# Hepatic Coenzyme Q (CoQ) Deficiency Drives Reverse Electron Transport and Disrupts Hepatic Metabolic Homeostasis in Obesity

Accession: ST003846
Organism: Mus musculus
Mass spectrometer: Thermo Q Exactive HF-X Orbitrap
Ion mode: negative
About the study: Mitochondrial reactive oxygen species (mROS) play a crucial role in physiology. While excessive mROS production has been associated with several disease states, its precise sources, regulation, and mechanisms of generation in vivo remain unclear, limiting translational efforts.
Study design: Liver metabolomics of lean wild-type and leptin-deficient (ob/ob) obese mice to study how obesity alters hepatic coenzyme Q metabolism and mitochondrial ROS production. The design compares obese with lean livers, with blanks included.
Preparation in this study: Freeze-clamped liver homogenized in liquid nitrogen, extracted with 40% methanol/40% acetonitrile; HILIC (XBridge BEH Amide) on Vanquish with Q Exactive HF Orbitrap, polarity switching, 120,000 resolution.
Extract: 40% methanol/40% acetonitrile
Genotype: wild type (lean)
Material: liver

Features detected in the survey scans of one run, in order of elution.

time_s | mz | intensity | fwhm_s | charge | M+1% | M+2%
160 | 436.660 | 2.0e4 | 9 | - | - | -
160 | 556.571 | 1.7e4 | 11 | - | - | -
160 | 124.906 | 1.7e4 | 23 | - | - | -
160 | 193.962 | 1.6e4 | 18 | - | - | -
161 | 320.743 | 1.1e5 | 9 | - | - | -
161 | 210.843 | 8.7e4 | 15 | - | - | -
161 | 160.842 | 7.5e4 | 16 | - | - | -
161 | 208.846 | 6.7e4 | 15 | - | - | -
161 | 155.911 | 6.0e4 | 9 | - | - | -
161 | 314.726 | 5.4e4 | 9 | - | - | -
161 | 221.031 | 5.1e4 | 9 | - | - | -
161 | 318.746 | 5.0e4 | 11 | - | - | -
161 | 132.841 | 4.6e4 | 18 | - | - | -
161 | 134.884 | 4.5e4 | 6 | - | - | -
161 | 112.052 | 4.3e4 | 7 | - | - | -
161 | 157.908 | 4.0e4 | 9 | - | - | -
161 | 288.923 | 3.1e4 | 6 | - | - | -
161 | 286.925 | 2.9e4 | 6 | - | - | -
161 | 150.860 | 2.1e4 | 8 | - | - | -
161 | 490.599 | 2.0e4 | 7 | - | - | -
161 | 152.937 | 2.0e4 | 14 | - | - | -
161 | 554.575 | 1.8e4 | 9 | - | - | -
161 | 117.020 | 1.7e4 | 8 | - | - | -
161 | 103.004 | 1.6e4 | 11 | - | - | -
161 | 296.617 | 1.4e4 | 6 | - | - | -
161 | 376.704 | 1.4e4 | 11 | - | - | -
161 | 616.527 | 1.4e4 | 8 | - | - | -
162 | 206.823 | 1.4e5 | 9 | - | - | -
162 | 166.018 | 1.3e5 | 7 | - | - | -
162 | 210.932 | 1.1e5 | 8 | - | - | -
162 | 245.013 | 7.3e4 | 7 | - | - | -
162 | 227.794 | 6.6e4 | 45 | - | - | -
162 | 286.912 | 5.2e4 | 8 | - | - | -
162 | 258.764 | 4.2e4 | 9 | - | - | -
162 | 136.834 | 1.9e4 | 26 | - | - | -
162 | 205.887 | 1.8e4 | 7 | - | - | -
162 | 552.577 | 1.3e4 | 9 | - | - | -
164 | 170.911 | 1.4e5 | 16 | - | - | -
164 | 256.767 | 7.0e4 | 9 | - | - | -
164 | 330.919 | 5.9e4 | 8 | 1 | 26 | 41
164 | 327.072 | 5.8e4 | 7 | - | - | -
164 | 142.973 | 5.6e4 | 7 | - | - | -
164 | 140.976 | 5.3e4 | 7 | - | - | -
164 | 72.943 | 4.9e4 | 6 | - | - | -
164 | 70.946 | 4.9e4 | 6 | - | - | -
164 | 150.861 | 4.7e4 | 7 | - | - | -
164 | 159.845 | 4.0e4 | 11 | - | - | -
164 | 209.934 | 3.3e4 | 9 | - | - | -
164 | 195.976 | 3.2e4 | 6 | - | - | -
164 | 108.902 | 2.9e4 | 9 | - | - | -
164 | 312.908 | 2.8e4 | 6 | - | - | -
164 | 87.973 | 2.5e4 | 7 | - | - | -
164 | 232.925 | 2.5e4 | 8 | - | - | -
164 | 198.935 | 2.3e4 | 7 | - | - | -
164 | 288.909 | 2.3e4 | 9 | - | - | -
164 | 193.979 | 2.2e4 | 6 | - | - | -
164 | 89.970 | 2.0e4 | 6 | - | - | -
164 | 110.899 | 1.9e4 | 9 | - | - | -
164 | 199.870 | 1.6e4 | 6 | - | - | -
164 | 329.923 | 1.5e4 | 6 | - | - | -
164 | 178.859 | 1.4e4 | 7 | - | - | -
165 | 150.887 | 1.6e5 | 14 | - | - | -
165 | 194.956 | 1.5e5 | 19 | - | - | -
165 | 266.778 | 7.6e4 | 9 | - | - | -
165 | 162.839 | 7.0e4 | 16 | - | - | -
165 | 316.723 | 5.2e4 | 8 | - | - | -
165 | 161.842 | 4.2e4 | 11 | - | - | -
165 | 200.932 | 3.0e4 | 7 | - | - | -
165 | 208.820 | 2.8e4 | 9 | - | - | -
165 | 220.971 | 2.7e4 | 11 | - | - | -
165 | 305.055 | 2.1e4 | 5 | - | - | -
165 | 180.860 | 2.0e4 | 8 | - | - | -
165 | 318.720 | 2.0e4 | 8 | - | - | -
165 | 488.602 | 1.6e4 | 7 | - | - | -
165 | 440.654 | 1.4e4 | 11 | - | - | -
166 | 168.832 | 1.5e5 | 11 | - | - | -
166 | 270.798 | 1.5e5 | 14 | - | - | -
166 | 259.023 | 1.4e5 | 11 | - | - | -
166 | 266.804 | 1.4e5 | 14 | - | - | -
166 | 322.740 | 8.7e4 | 9 | - | - | -
166 | 154.881 | 5.9e4 | 12 | - | - | -
166 | 272.795 | 5.1e4 | 12 | - | - | -
166 | 326.760 | 4.9e4 | 14 | - | - | -
166 | 324.737 | 4.9e4 | 9 | - | - | -
166 | 212.840 | 4.9e4 | 14 | - | - | -
166 | 261.020 | 4.0e4 | 12 | - | - | -
166 | 241.012 | 3.8e4 | 12 | - | - | -
166 | 378.702 | 3.7e4 | 11 | - | - | -
166 | 173.005 | 3.5e4 | 17 | - | - | -
166 | 328.757 | 3.3e4 | 14 | - | - | -
166 | 380.699 | 3.3e4 | 9 | - | - | -
166 | 170.830 | 3.0e4 | 9 | - | - | -
166 | 438.657 | 2.8e4 | 11 | - | - | -
166 | 496.616 | 2.2e4 | 4 | - | - | -
166 | 284.775 | 1.9e4 | 9 | - | - | -
166 | 154.934 | 1.7e4 | 15 | - | - | -
166 | 175.002 | 1.6e4 | 12 | - | - | -
166 | 244.023 | 1.5e4 | 12 | - | - | -
166 | 614.531 | 1.4e4 | 8 | - | - | -
166 | 243.009 | 1.4e4 | 15 | - | - | -
